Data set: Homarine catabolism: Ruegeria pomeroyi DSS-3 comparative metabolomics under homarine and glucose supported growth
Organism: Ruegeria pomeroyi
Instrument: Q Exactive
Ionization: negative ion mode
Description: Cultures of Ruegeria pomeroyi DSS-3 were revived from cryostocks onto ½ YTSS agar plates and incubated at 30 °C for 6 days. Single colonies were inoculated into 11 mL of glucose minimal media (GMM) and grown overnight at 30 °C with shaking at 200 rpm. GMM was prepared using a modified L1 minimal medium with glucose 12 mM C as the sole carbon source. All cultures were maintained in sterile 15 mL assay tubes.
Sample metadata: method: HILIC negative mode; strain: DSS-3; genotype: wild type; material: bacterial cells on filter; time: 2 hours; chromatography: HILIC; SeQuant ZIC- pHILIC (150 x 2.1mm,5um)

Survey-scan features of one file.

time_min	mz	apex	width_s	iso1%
10.15	166.053	7.4e5	58	-
10.20	96.976	4.1e5	4	-
10.22	83.024	6.0e5	4	-
10.28	81.045	6.4e5	4	-
10.30	96.976	4.3e5	11	-
10.41	109.040	7.4e5	7	-
10.44	95.979	6.7e5	29	-
10.44	118.050	5.6e5	11	6
10.44	96.976	4.3e5	5	-
10.47	128.031	1.1e6	13	3
10.54	189.087	3.6e5	11	-
10.57	61.987	1.6e6	78	-
10.57	96.976	4.9e5	6	-
10.65	96.976	4.8e5	5	-
10.65	310.902	4.2e5	60	-
10.70	154.946	1.9e6	81	-
10.70	174.954	3.8e5	64	-
10.72	172.957	5.5e6	66	-
10.72	232.924	9.2e5	65	-
10.73	173.957	6.3e5	63	-
10.80	81.045	6.3e5	41	-
10.96	142.050	2.8e6	11	8
10.97	121.028	5.4e5	5	-
10.99	98.060	5.2e5	11	-
11.02	81.045	5.7e5	8	-
11.05	165.018	2.3e6	10	9
11.07	121.028	8.6e5	7	-
11.11	91.058	3.5e5	10	-
11.13	313.113	5.0e5	10	-
11.14	319.027	1.3e6	13	-
11.16	145.061	1.2e7	11	6
11.16	167.043	4.3e5	15	-
11.17	127.050	8.4e5	12	7
11.21	351.041	1.9e6	12	12
11.24	106.040	3.7e6	10	5
11.24	107.035	1.3e6	9	4
11.24	109.039	9.8e5	9	6
11.24	132.056	7.6e5	10	8
11.24	91.029	5.1e5	14	-
11.24	92.024	4.1e5	4	-
11.31	96.976	5.7e5	24	-
11.35	662.102	9.5e5	14	23
11.35	80.964	6.9e5	132	-
11.38	96.976	6.1e5	5	-
11.39	76.969	1.9e6	167	-
11.39	109.039	6.4e5	5	-
11.41	94.979	1.7e7	183	-
11.42	132.056	5.2e5	3	-
11.44	188.056	1.9e6	8	7
11.47	320.011	9.2e5	11	14
11.48	306.076	7.0e6	14	-
11.53	307.080	7.9e5	13	-
11.56	132.056	1.0e6	5	-
11.56	83.024	9.7e5	6	-
11.56	81.045	8.4e5	48	-
11.56	65.013	5.7e5	6	-
11.56	122.035	5.0e5	3	-
11.56	136.051	4.7e5	5	-
11.56	120.055	4.5e5	6	-
11.56	68.013	4.4e5	6	-
11.56	82.040	3.9e5	6	-
11.56	163.062	3.9e5	6	-
11.56	92.024	3.6e5	8	-
11.57	106.040	5.3e6	5	5
11.57	107.035	1.9e6	4	-
11.57	109.039	1.1e6	6	-
11.57	145.051	9.1e5	4	-
11.57	91.029	6.8e5	6	-
11.57	118.040	5.0e5	6	-
11.57	150.066	4.7e5	4	-
11.57	159.067	4.2e5	6	-
11.57	134.035	4.1e5	4	-
11.57	105.045	4.0e5	6	-
11.57	157.051	3.8e5	8	-
11.57	133.051	3.4e5	6	-
11.64	128.034	2.3e7	14	5
11.64	315.081	2.2e6	15	12
11.64	147.042	7.5e5	12	-
11.65	146.045	1.6e8	14	6
11.65	102.055	1.8e7	14	5
11.65	75.008	9.8e5	109	-
11.67	293.099	4.9e5	13	-
11.68	168.027	1.4e6	21	-
11.72	95.979	9.8e5	81	-
11.72	61.001	4.4e5	24	-
11.78	500.202	1.3e6	11	7
11.86	353.149	3.2e6	12	-
11.86	352.146	4.0e5	12	-
11.89	95.979	8.6e5	5	-
11.91	343.995	4.9e5	15	-
11.99	95.979	8.5e5	11	-
11.99	115.039	7.0e5	9	7
11.99	142.050	6.6e5	11	8
12.00	88.039	5.0e5	16	-
12.02	132.029	4.6e6	14	4
12.04	96.976	5.7e5	9	-
12.14	154.946	1.7e6	57	-
12.15	172.957	5.2e6	62	-
12.15	232.924	7.8e5	51	-
12.15	75.008	5.5e5	9	-
12.20	95.979	8.6e5	9	-
12.20	274.105	4.6e5	11	-
12.25	96.976	6.2e5	11	-
12.27	95.979	8.5e5	10	-
12.27	173.957	5.7e5	62	-
12.29	77.053	3.5e5	9	-
12.30	121.043	6.0e6	10	4
12.32	117.018	1.2e6	10	6
12.32	81.045	5.6e5	29	-
12.33	174.954	3.9e5	65	-
12.37	147.029	5.4e5	18	-
12.39	171.015	7.9e5	11	-
12.39	75.008	6.4e5	56	-
12.45	145.013	2.5e6	9	5
12.45	61.987	1.4e6	33	-
12.45	101.023	7.7e5	11	-
12.52	275.125	7.0e5	11	13
12.62	61.987	1.3e6	9	-
12.71	353.149	3.5e6	12	-
12.71	352.146	4.7e5	14	-
12.73	61.987	1.2e6	10	-
12.84	165.018	8.8e5	10	11
12.89	115.002	5.4e5	12	6
12.93	133.013	7.9e6	10	4
12.94	76.969	9.4e5	26	-
13.21	106.040	3.7e6	17	6
13.21	109.039	1.1e6	14	-
13.21	83.024	1.1e6	6	-
13.21	81.045	5.9e5	74	6
13.21	91.029	5.4e5	17	-
13.21	65.013	3.9e5	5	-
13.21	92.024	3.8e5	9	-
13.21	82.029	3.5e5	65	-
13.29	61.987	1.2e6	29	-
13.31	95.979	4.8e5	76	-
13.31	96.976	4.0e5	41	-
13.32	213.078	3.5e6	801	-
13.32	90.970	3.7e5	120	-
13.42	76.969	8.2e5	51	-
13.54	367.036	4.0e5	12	10
13.55	107.035	4.6e5	6	-
13.64	109.039	7.3e5	25	-
13.65	107.035	8.7e5	26	-
13.65	171.990	6.1e5	9	-
13.65	145.051	3.7e5	11	-
13.67	81.045	4.9e5	9	-
13.95	270.925	4.0e5	6	-
13.97	252.915	3.5e5	6	-
14.06	140.976	4.8e6	10	-
14.06	95.983	2.4e6	10	-
14.06	97.958	5.5e5	7	-
14.06	611.144	4.4e5	12	-
14.08	75.008	8.0e5	33	-
14.11	61.987	3.6e6	4	-
14.11	138.970	4.6e5	12	-
14.11	157.051	4.1e5	6	-
14.13	62.996	5.2e6	253	-
14.13	61.001	4.6e5	30	-
14.13	68.013	3.8e5	9	-
14.14	61.995	7.4e6	42	-
14.14	88.987	1.3e6	17	-
14.16	107.035	1.8e6	9	-
14.16	91.029	8.5e5	8	-
14.16	145.051	7.5e5	9	-
14.16	254.894	4.3e5	18	-
14.17	106.040	5.1e6	7	-
14.17	216.909	1.9e6	13	-
14.17	109.039	1.1e6	10	-
14.17	195.926	1.1e6	13	-
14.17	132.056	1.0e6	9	-
14.17	105.045	4.8e5	9	-
14.17	136.050	3.9e5	15	-
14.19	96.959	4.8e8	12	0
14.19	194.927	7.6e7	11	0
14.19	97.958	4.1e6	12	-
14.19	61.987	1.4e6	52	-
14.19	292.895	8.1e5	8	-
14.19	314.864	4.8e5	10	-
14.19	97.207	3.8e5	13	-
14.21	79.956	1.9e6	12	-
14.21	176.916	8.7e5	10	-
14.21	314.877	5.0e5	8	-
14.22	96.941	5.8e5	9	-
14.25	214.070	1.5e6	483	-
14.25	88.003	5.6e5	20	-
14.27	62.996	5.3e6	644	-
14.27	61.996	8.3e5	32	-
14.27	118.941	8.1e5	25	-
14.29	128.034	9.5e5	18	-
14.37	83.024	1.0e6	11	-
14.37	81.045	6.4e5	57	-
14.37	145.051	5.4e5	4	-
14.40	174.937	1.6e6	18	-
14.42	264.942	7.1e5	4	-
14.45	166.974	5.0e5	6	-
14.52	191.019	1.3e6	13	8
14.55	107.035	9.3e5	6	-
14.69	172.957	1.2e6	190	-
14.70	116.927	3.8e5	15	-
14.72	83.024	9.5e5	12	-
14.75	154.946	4.1e5	188	-
14.82	90.970	3.6e5	34	-
14.89	81.045	6.0e5	67	4
14.90	83.024	8.7e5	10	5
14.99	116.927	6.8e5	29	-
15.00	91.029	4.9e5	6	-
15.04	61.987	1.1e6	35	-
15.13	91.029	5.2e5	7	-
15.26	91.029	5.3e5	8	-
15.28	83.024	1.2e6	30	-
15.31	96.959	7.5e6	4	-
15.47	107.035	1.2e6	37	5
15.47	132.056	7.6e5	20	-
15.47	145.051	4.8e5	11	-
15.53	90.970	4.3e5	43	-
15.63	61.987	9.0e5	14	-
15.67	194.905	3.6e5	119	-
15.71	83.024	1.2e6	10	-
15.71	91.029	5.6e5	47	10
15.82	96.959	8.4e5	22	-
15.86	116.927	8.8e5	87	-
15.96	81.045	4.8e5	9	-
16.04	90.970	4.9e5	31	-
16.05	80.964	7.5e5	173	-
16.05	75.007	3.7e5	206	-
16.20	83.024	1.3e6	35	2
16.20	109.040	1.3e6	37	-
16.20	91.029	6.4e5	21	-
16.20	145.051	5.6e5	19	8
16.20	65.013	5.5e5	8	-
16.20	68.013	5.4e5	9	-
16.20	92.024	4.8e5	19	-
16.20	148.051	4.0e5	18	-
16.20	136.051	4.0e5	26	-
16.21	61.987	9.8e5	26	-
16.23	90.970	4.7e5	12	-
16.34	76.969	4.9e5	17	-
16.36	61.987	9.6e5	10	-
16.45	76.969	4.8e5	30	-
16.56	61.987	9.0e5	12	-
16.60	96.959	5.5e5	5	-
16.63	80.964	4.7e5	37	-
16.66	61.987	8.9e5	9	-
16.69	96.959	5.3e5	5	-
16.72	81.045	5.3e5	57	-
16.74	82.029	3.9e5	41	-
16.81	90.970	5.4e5	12	-
16.87	91.029	5.2e5	10	-
16.87	65.013	3.5e5	31	-
16.90	76.969	3.8e5	4	-
16.92	61.987	9.4e5	34	-
16.96	76.969	4.5e5	116	-
17.00	90.970	5.1e5	13	-
17.01	91.029	4.0e5	6	9
17.08	81.045	4.7e5	10	-
17.17	81.045	4.7e5	6	-
17.20	132.056	6.0e5	19	-
17.23	91.029	4.7e5	12	-
17.27	81.045	4.5e5	74	-
17.32	80.964	4.6e5	18	-
17.39	61.987	8.2e5	6	-
17.39	90.970	5.4e5	18	-
17.46	61.987	8.3e5	37	-
17.57	83.024	9.2e5	22	-
17.57	91.029	4.5e5	23	-
17.67	96.959	4.6e5	8	-
17.72	83.024	7.4e5	13	-
17.86	96.959	4.8e5	14	-
18.02	80.964	4.4e5	5	-
18.04	83.024	7.4e5	13	-
18.04	90.970	5.9e5	37	-
18.12	132.056	5.6e5	26	-
18.28	83.024	9.0e5	15	3
18.39	90.970	5.6e5	12	-
18.50	132.056	7.7e5	16	-
18.50	91.029	5.9e5	11	-
18.57	80.964	5.0e5	43	-
18.63	107.035	4.9e5	5	-
18.71	96.959	3.6e5	40	-
18.85	80.964	4.7e5	28	-
18.97	132.056	7.5e5	27	-
18.98	83.024	1.4e6	36	4
18.98	91.029	6.3e5	62	-
18.98	81.045	5.1e5	102	-
18.98	92.024	4.4e5	79	-
18.98	122.035	3.6e5	27	-
19.14	90.970	6.6e5	40	-
19.37	90.970	5.9e5	14	-
19.45	132.056	7.7e5	30	-
19.48	96.959	4.0e5	124	-
19.55	90.970	6.4e5	7	-
19.55	80.964	5.1e5	20	-
19.60	90.970	5.7e5	8	-
19.60	80.964	4.6e5	12	-
19.72	132.056	7.0e5	22	-
19.72	91.029	5.4e5	9	-
19.93	83.024	1.2e6	7	-
19.93	132.056	9.7e5	13	-
19.93	91.029	7.1e5	11	-
19.93	145.051	6.3e5	48	-
19.93	134.035	4.1e5	49	-
19.93	118.040	3.5e5	18	-
19.96	90.970	5.8e5	31	-
20.01	80.964	4.2e5	15	-
20.07	91.029	5.6e5	9	-
20.16	83.024	1.5e6	42	-
20.16	68.013	7.2e5	10	-
20.16	81.045	5.6e5	49	-
20.16	136.051	5.4e5	38	-
20.16	65.013	5.0e5	34	-
20.23	91.029	7.4e5	11	-
20.36	90.970	6.0e5	17	-
20.36	80.964	4.2e5	15	-
20.41	80.964	4.3e5	6	-
20.49	91.029	7.0e5	13	-
20.49	136.051	4.3e5	18	-
20.54	80.964	4.3e5	9	-
20.55	90.970	6.7e5	16	-
20.60	183.112	4.2e5	28	-
20.66	80.964	4.5e5	6	-
20.77	132.056	9.3e5	41	-
20.77	91.029	7.0e5	16	-
20.77	105.045	3.6e5	113	-
20.79	112.984	3.9e5	390	-
20.80	80.964	5.3e5	27	-
20.85	136.051	4.7e5	30	-
20.88	90.970	6.2e5	13	-
21.04	81.045	5.2e5	7	-
21.18	90.970	6.5e5	5	-
21.20	122.035	7.0e5	50	-
21.22	132.056	1.1e6	37	-
21.22	91.029	1.0e6	12	-
21.22	68.013	9.1e5	15	-
21.22	136.051	7.9e5	75	7
21.22	92.024	7.6e5	40	-
21.22	82.029	6.8e5	42	-
21.22	134.035	5.8e5	33	7
21.22	66.009	5.1e5	4	-
21.22	120.056	4.9e5	84	-
21.22	124.050	4.2e5	36	-
21.22	130.040	3.9e5	40	-
21.26	90.970	6.8e5	14	-
21.26	80.964	5.9e5	8	-
21.26	122.035	5.0e5	7	7
21.36	80.964	4.8e5	22	-
21.41	81.045	5.9e5	28	-
21.47	132.056	1.0e6	85	-
21.53	91.029	8.5e5	17	-
21.53	92.024	6.2e5	13	-
21.53	122.035	5.9e5	22	8
21.55	65.013	6.1e5	41	-
21.61	91.029	7.1e5	5	-
21.61	90.970	7.1e5	12	-
21.79	80.964	6.8e5	17	-
21.80	91.029	6.9e5	10	-
21.82	122.035	4.3e5	9	-
21.98	80.964	5.0e5	21	-
22.07	105.045	3.6e5	24	-
22.11	61.987	7.9e5	224	-
22.17	172.957	3.4e5	205	-
22.23	81.045	4.9e5	19	-
22.25	91.029	8.7e5	43	-
22.25	90.970	7.1e5	13	-
22.30	112.984	4.6e5	90	-
22.66	136.051	6.7e5	21	-
22.66	81.045	5.3e5	33	-
22.66	66.009	4.4e5	26	-
22.66	98.024	4.3e5	118	-
22.66	124.050	3.5e5	65	-
22.74	90.970	8.5e5	30	-
22.77	122.035	7.1e5	55	7
22.85	112.984	4.7e5	22	-
22.85	80.964	4.7e5	26	-
22.85	74.993	3.6e5	7	-
22.90	90.970	9.2e5	6	-
23.01	112.984	4.3e5	5	-
23.09	61.987	6.6e5	18	-
23.10	80.964	4.8e5	10	-
23.12	90.970	1.1e6	15	-
23.17	65.013	9.0e5	6	-
23.18	107.024	7.4e5	19	-
23.20	66.009	4.9e5	17	-
23.20	124.051	4.4e5	27	-
23.23	65.013	9.2e5	4	-
23.23	125.035	7.3e5	20	-
23.23	105.045	5.1e5	52	-
23.24	81.045	6.2e5	19	-
23.24	99.019	6.0e5	18	-
23.26	94.992	7.2e5	47	-
23.26	97.039	5.2e5	18	-
23.28	90.970	1.1e6	8	-
23.28	65.013	1.0e6	4	-
23.34	120.056	5.6e5	39	11
23.34	97.039	5.2e5	6	-
23.35	95.024	8.5e5	23	-
23.35	86.024	7.5e5	25	-
23.38	132.056	1.3e6	39	-
23.38	134.035	1.1e6	26	-
23.38	90.970	1.1e6	4	-
23.38	125.035	9.9e5	12	7
